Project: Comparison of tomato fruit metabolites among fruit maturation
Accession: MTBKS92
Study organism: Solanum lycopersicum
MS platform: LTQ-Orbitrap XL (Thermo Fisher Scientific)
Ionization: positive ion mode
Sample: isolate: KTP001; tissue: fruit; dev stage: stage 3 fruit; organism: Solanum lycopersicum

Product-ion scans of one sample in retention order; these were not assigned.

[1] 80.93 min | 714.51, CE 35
574.42 : 100.0
573.78 : 27.6

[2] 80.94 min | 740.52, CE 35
599.35 : 100.0

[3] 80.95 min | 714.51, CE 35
573.34 : 100.0

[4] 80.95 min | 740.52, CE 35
600.44 : 100.0
599.54 : 19.3

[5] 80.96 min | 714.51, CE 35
574.38 : 100.0
573.51 : 13.6

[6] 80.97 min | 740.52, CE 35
599.30 : 100.0

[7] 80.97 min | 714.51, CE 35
573.34 : 100.0

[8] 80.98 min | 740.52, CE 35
600.53 : 100.0
599.88 : 51.2

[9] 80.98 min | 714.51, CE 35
574.42 : 100.0
573.80 : 28.0

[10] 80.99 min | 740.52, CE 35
599.35 : 100.0

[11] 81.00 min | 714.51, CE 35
573.33 : 100.0

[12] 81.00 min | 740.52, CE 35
600.38 : 100.0
599.48 : 15.9

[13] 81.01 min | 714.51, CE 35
574.36 : 100.0
573.73 : 21.4

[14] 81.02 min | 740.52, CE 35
599.37 : 100.0

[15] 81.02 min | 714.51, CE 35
573.36 : 100.0

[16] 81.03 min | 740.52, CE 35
600.24 : 100.0

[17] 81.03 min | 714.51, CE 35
574.40 : 100.0
573.66 : 18.1

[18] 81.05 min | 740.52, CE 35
599.39 : 100.0

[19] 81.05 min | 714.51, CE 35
573.36 : 100.0

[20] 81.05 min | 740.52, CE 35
600.29 : 100.0

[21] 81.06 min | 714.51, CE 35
574.29 : 100.0

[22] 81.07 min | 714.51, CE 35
573.36 : 100.0

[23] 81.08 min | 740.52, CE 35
599.35 : 100.0

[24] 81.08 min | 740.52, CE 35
600.40 : 100.0
599.56 : 20.1

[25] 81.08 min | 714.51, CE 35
574.38 : 100.0
573.72 : 19.7

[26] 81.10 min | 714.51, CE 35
573.38 : 100.0

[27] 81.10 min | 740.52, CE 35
599.36 : 100.0

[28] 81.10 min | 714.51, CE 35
574.28 : 100.0

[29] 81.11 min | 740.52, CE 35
600.39 : 100.0
599.63 : 20.2

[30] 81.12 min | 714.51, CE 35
573.37 : 100.0

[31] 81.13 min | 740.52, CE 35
599.34 : 100.0

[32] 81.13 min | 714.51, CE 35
574.33 : 100.0
573.57 : 17.2

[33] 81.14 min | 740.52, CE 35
600.34 : 100.0
599.54 : 19.7

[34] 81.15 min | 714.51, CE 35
573.36 : 100.0

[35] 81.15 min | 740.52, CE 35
599.35 : 100.0

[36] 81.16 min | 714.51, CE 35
574.40 : 100.0
573.52 : 21.3

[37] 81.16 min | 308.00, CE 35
307.87 : 100.0
290.14 : 5.8
279.89 : 91.1
265.84 : 37.9
244.92 : 5.3
243.96 : 55.8
209.08 : 4.4
208.03 : 4.4
201.81 : 15.9
179.93 : 1.9

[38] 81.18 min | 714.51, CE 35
573.32 : 100.0

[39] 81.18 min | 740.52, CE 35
599.34 : 100.0

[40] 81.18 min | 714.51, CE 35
574.25 : 100.0

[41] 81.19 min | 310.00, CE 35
309.92 : 100.0
292.01 : 4.0
281.85 : 85.5
267.83 : 38.4
246.97 : 5.1
245.94 : 32.7
245.32 : 4.1
244.04 : 16.7
210.96 : 1.9
209.99 : 1.8
209.01 : 3.6
203.90 : 9.8
201.88 : 3.7
176.83 : 2.3

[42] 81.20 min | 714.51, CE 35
573.33 : 100.0

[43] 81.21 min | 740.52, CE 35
599.38 : 100.0

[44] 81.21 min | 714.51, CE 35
574.28 : 100.0

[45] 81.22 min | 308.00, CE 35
307.89 : 100.0
290.00 : 5.8
280.98 : 2.8
279.93 : 91.1
265.87 : 39.4
245.02 : 7.0
243.96 : 54.8
209.02 : 3.9
207.96 : 4.4
202.00 : 13.8
175.00 : 2.7

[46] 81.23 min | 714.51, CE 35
573.32 : 100.0

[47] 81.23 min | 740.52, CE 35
599.31 : 100.0

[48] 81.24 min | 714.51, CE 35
574.38 : 100.0
573.71 : 17.7

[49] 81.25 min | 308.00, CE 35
307.92 : 100.0
289.97 : 5.7
280.90 : 2.7
279.88 : 97.9
265.89 : 44.5
245.01 : 9.2
243.91 : 61.0
209.06 : 5.9
208.01 : 4.7
201.95 : 17.7
174.79 : 3.4

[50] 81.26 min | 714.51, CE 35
573.38 : 100.0

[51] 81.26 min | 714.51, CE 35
574.37 : 100.0
573.34 : 18.2

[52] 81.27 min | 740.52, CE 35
599.36 : 100.0

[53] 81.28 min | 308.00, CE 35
307.92 : 100.0
289.93 : 5.6
280.98 : 3.4
279.90 : 97.7
265.87 : 41.9
245.00 : 8.9
243.91 : 56.6
208.99 : 4.4
208.01 : 3.7
201.87 : 13.0
174.96 : 4.1

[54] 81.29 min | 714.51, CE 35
573.40 : 100.0

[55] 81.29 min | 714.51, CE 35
574.27 : 100.0

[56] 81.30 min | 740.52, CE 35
599.38 : 100.0

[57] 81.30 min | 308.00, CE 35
307.95 : 100.0
289.92 : 6.6
281.08 : 2.4
279.90 : 98.1
265.83 : 41.3
244.98 : 8.5
243.88 : 51.6
208.96 : 6.1
207.95 : 4.2
201.85 : 15.9
174.99 : 2.2

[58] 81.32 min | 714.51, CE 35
573.37 : 100.0

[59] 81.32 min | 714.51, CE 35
574.37 : 100.0
573.65 : 24.4

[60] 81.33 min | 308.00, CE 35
307.87 : 94.5
289.99 : 9.2
279.92 : 100.0
265.84 : 42.9
244.94 : 8.4
243.96 : 50.3
209.03 : 4.0
207.99 : 4.5
201.95 : 14.9
174.82 : 3.0

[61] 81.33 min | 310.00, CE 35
309.94 : 95.5
292.10 : 4.9
281.91 : 100.0
267.84 : 44.9
246.86 : 3.6
245.90 : 33.4
243.92 : 18.8
209.00 : 2.4
208.08 : 4.2
203.93 : 6.5
201.87 : 4.0
176.83 : 2.2

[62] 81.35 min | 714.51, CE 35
573.40 : 100.0

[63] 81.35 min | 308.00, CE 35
307.92 : 100.0
290.12 : 4.8
279.93 : 90.9
265.83 : 40.6
245.03 : 7.6
243.94 : 55.4
208.98 : 4.3
207.95 : 3.6
201.81 : 14.6
174.84 : 2.0

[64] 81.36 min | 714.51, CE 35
574.29 : 100.0

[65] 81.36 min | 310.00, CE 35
309.87 : 100.0
291.91 : 3.9
281.94 : 100.0
267.87 : 40.6
247.05 : 3.7
245.96 : 33.5
245.07 : 2.3
243.89 : 19.4
209.01 : 3.4
207.87 : 2.9
203.97 : 9.4
201.88 : 5.4
176.89 : 2.0

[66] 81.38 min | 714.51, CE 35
573.38 : 100.0

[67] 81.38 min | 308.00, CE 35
307.88 : 100.0
290.11 : 7.8
280.86 : 2.4
279.85 : 96.8
265.85 : 42.3
245.03 : 8.2
243.90 : 59.7
209.05 : 3.7
207.97 : 4.0
201.82 : 14.8
174.84 : 2.8

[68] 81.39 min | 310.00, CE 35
309.87 : 98.0
292.20 : 2.9
281.89 : 100.0
267.84 : 44.1
247.04 : 4.0
245.94 : 36.0
244.83 : 2.2
244.00 : 16.9
208.93 : 2.6
207.92 : 2.2
203.89 : 10.3
201.82 : 3.1
176.99 : 2.7

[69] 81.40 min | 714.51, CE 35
574.42 : 100.0
573.81 : 26.6

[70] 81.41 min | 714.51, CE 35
573.36 : 100.0

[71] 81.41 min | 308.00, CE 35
307.92 : 100.0
290.10 : 6.9
281.05 : 2.0
279.89 : 89.6
265.90 : 39.2
245.02 : 7.0
243.94 : 53.9
208.91 : 4.7
208.09 : 2.4
201.86 : 13.5
180.05 : 2.0

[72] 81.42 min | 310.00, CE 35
309.94 : 100.0
292.26 : 2.8
281.89 : 96.2
267.90 : 39.7
246.90 : 5.1
245.90 : 35.4
245.23 : 4.2
243.91 : 17.0
209.95 : 2.1
208.96 : 4.2
207.84 : 2.0
203.79 : 10.5
201.90 : 5.2

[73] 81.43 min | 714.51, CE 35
574.25 : 100.0

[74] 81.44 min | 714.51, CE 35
573.34 : 100.0

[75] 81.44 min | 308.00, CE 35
307.91 : 96.2
290.13 : 5.9
279.91 : 100.0
265.84 : 41.5
244.96 : 8.3
243.91 : 56.9
209.00 : 3.7
207.97 : 3.6
201.83 : 14.8
174.80 : 2.1

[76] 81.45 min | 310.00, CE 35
309.91 : 94.2
291.93 : 3.2
281.90 : 100.0
267.86 : 46.4
246.98 : 6.0
245.94 : 39.1
244.97 : 2.7
243.97 : 20.5
209.01 : 2.5
208.01 : 3.1
203.96 : 9.6
201.96 : 5.0

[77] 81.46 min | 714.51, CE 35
574.30 : 100.0

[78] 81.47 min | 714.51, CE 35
573.37 : 100.0

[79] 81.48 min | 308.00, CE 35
307.90 : 96.4
290.05 : 6.2
280.97 : 2.5
279.87 : 100.0
265.84 : 44.4
244.95 : 7.9
243.93 : 60.2
208.86 : 3.7
207.99 : 4.8
201.92 : 14.9
174.84 : 3.3

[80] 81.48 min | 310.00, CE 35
310.00 : 96.0
292.00 : 4.1
281.91 : 100.0
267.85 : 43.9
246.92 : 5.5
245.97 : 35.3
245.22 : 3.1
243.91 : 18.7
211.01 : 2.3
209.01 : 2.9
207.98 : 3.1
203.87 : 9.1
201.96 : 3.9

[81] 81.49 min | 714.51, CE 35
574.40 : 100.0
573.57 : 20.2

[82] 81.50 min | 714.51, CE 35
573.31 : 100.0

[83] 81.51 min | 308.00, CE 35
307.89 : 100.0
290.11 : 5.7
280.79 : 2.3
279.92 : 91.9
265.86 : 40.9
244.91 : 8.5
243.94 : 52.3
237.82 : 2.0
208.99 : 3.2
208.02 : 4.3
201.85 : 13.3

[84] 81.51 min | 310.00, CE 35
309.93 : 100.0
292.13 : 1.9
281.91 : 93.4
267.93 : 41.3
247.07 : 3.3
245.93 : 37.6
243.96 : 18.1
209.97 : 2.2
208.96 : 3.5
207.99 : 2.2
203.87 : 9.9
201.93 : 5.7
176.85 : 2.4

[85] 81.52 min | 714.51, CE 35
574.24 : 100.0

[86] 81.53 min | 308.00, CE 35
307.89 : 100.0
290.01 : 6.7
279.90 : 91.8
265.84 : 36.5
244.88 : 7.5
243.93 : 53.9
208.96 : 3.8
207.99 : 5.3
201.84 : 14.6
174.84 : 3.0

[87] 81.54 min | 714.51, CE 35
573.28 : 100.0

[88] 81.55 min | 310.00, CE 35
309.92 : 100.0
292.08 : 4.2
281.92 : 99.2
267.85 : 44.3
246.96 : 5.3
245.92 : 35.9
244.97 : 2.9
243.98 : 16.3
208.97 : 3.9
207.92 : 2.9
203.85 : 10.2
201.90 : 4.1

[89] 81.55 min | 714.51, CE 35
574.49 : 100.0
573.83 : 33.9

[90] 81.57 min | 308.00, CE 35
307.90 : 95.3
290.15 : 6.8
281.04 : 2.1
279.84 : 100.0
265.95 : 37.1
244.97 : 7.3
243.88 : 50.4
208.97 : 4.8
207.99 : 4.6
201.93 : 12.4
174.77 : 2.5

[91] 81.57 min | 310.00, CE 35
309.92 : 100.0
292.05 : 2.7
281.89 : 93.8
267.86 : 46.9
246.92 : 4.5
245.95 : 35.0
244.98 : 4.4
243.94 : 19.8
209.01 : 3.1
207.94 : 3.1
203.90 : 10.3
201.94 : 4.2
176.84 : 2.0
